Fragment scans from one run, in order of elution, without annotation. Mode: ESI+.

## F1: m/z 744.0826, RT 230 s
564.932/100
385.778/55
708.607/31
442.339/23
441.343/20
430.250/19
744.085/19
341.306/15
486.271/13
383.308/12

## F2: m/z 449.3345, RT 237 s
449.338/100
59.063/84
116.968/9
254.995/7
431.021/7
195.034/7
114.092/6
273.013/6
255.008/5
389.252/5

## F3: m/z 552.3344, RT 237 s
358.368/100
217.018/53
184.073/23
534.389/14
552.342/12
358.305/10
104.109/6

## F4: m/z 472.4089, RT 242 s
472.414/100
59.062/26
338.203/15
205.997/11
341.305/8
100.112/6
455.340/6
413.251/5
149.025/5
413.268/5

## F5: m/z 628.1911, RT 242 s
355.068/100
371.101/100
628.192/57
445.119/28
223.063/25
281.052/21
266.999/20
341.018/18
429.089/15
297.084/9

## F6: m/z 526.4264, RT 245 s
327.204/100
133.085/39
509.413/23
341.304/20
381.291/17
89.062/14
508.302/9
508.435/9
59.061/8
465.225/6

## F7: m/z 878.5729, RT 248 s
878.581/100
749.424/22
527.297/18
693.359/14
731.419/12
637.296/12
581.240/10
471.239/10
415.176/9
675.357/8

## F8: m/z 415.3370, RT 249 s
338.303/100
338.323/48
149.075/39
267.271/34
221.086/26
398.232/20
294.951/20
397.346/18
234.896/13
221.099/13

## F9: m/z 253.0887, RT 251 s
195.036/100
116.969/73
59.063/42
253.090/12
134.978/5
114.954/4

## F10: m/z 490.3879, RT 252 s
490.385/100
100.113/89
83.085/7

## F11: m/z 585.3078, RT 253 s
195.036/100
585.308/19
116.968/13
568.451/4

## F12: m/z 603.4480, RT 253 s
603.450/100
415.333/20
544.352/14
545.377/12
544.334/7
59.063/6
146.982/5
423.316/4
527.375/3
527.397/3

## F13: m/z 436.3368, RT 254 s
436.340/100
249.206/77
278.210/51
390.327/31
149.021/29
294.210/25
276.195/22
419.309/17
100.111/16
94.024/16

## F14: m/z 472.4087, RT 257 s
472.409/100
59.062/37
352.258/20
338.241/10
308.954/9
100.112/9
370.268/7
356.254/7
351.264/7
351.251/5

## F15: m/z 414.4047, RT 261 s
59.062/100
414.404/57
232.982/12
294.007/12
233.983/8
293.003/7
397.308/7
100.112/5
88.077/4
256.228/4

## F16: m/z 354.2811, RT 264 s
354.284/100
103.076/60
175.131/35
59.054/17
337.332/12
337.253/12
87.046/11
294.028/10
337.194/9
233.980/7

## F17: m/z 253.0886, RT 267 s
195.036/100
116.968/69
59.063/48
253.089/13
134.978/6
88.937/3

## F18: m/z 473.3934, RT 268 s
59.063/100
473.390/84
195.035/55
279.090/31
116.968/11
201.048/5

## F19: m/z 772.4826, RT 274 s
495.440/100
692.530/67
285.240/57
360.323/47
675.515/38
513.449/36
513.512/28
184.075/24
692.498/23
754.635/22

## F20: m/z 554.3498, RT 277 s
217.019/100
554.351/23
360.324/5

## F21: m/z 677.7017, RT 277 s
339.346/100
338.342/54
340.349/53
322.319/11
321.317/6
323.323/6
304.308/5

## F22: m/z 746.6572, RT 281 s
409.328/100
360.323/43
746.658/14

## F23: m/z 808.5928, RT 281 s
808.592/100
371.258/64
389.267/59
353.246/54
629.512/22
773.553/17
335.237/8
253.194/4
623.494/4
271.204/3

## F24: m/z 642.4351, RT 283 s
625.408/100
642.436/58
119.086/25
625.325/9
505.351/6
491.332/4
385.294/4

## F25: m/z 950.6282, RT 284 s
950.630/100
709.355/15
821.480/14
765.417/14
259.169/12
803.467/8
691.346/7
747.407/6
859.530/5
543.293/5

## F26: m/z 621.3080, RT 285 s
621.307/100
509.184/39
565.245/25
453.121/12
223.052/8
279.114/8
335.177/8
271.205/6
433.152/4
215.143/3

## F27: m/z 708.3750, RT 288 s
708.376/100
621.307/16
88.077/11
509.185/2
565.250/1
706.124/1

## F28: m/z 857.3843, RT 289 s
237.083/100
672.503/65
857.382/45
195.036/20
671.502/6

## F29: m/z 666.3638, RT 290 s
666.365/100
621.307/88
509.184/11
565.245/8

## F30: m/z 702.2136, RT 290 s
702.211/100
371.099/74
355.069/73
429.088/48
445.119/37
341.018/31
643.284/24
281.052/20
644.293/20
223.065/14

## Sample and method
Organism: Mus musculus
Study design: Male mice of three strains (BKS, BL6, BTBR) with wild-type or db/+ or ob/+ genotypes were fed a control diet or a 54% lard high-fat diet for about 32 weeks. Lipidomics of sciatic nerve was used to find lipid changes linked to diet-induced peripheral neuropathy.
Sample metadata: treatment: high-fat diet (54% kcal lard); material: sciatic nerve; genotype: wild type; strain: BKS (C57BLKS/J); method: QTOF positive mode; time: 36 weeks of age
Title: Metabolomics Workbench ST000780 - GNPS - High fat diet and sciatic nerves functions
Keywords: Metabolomics Workbench, ST000780, MS analysis
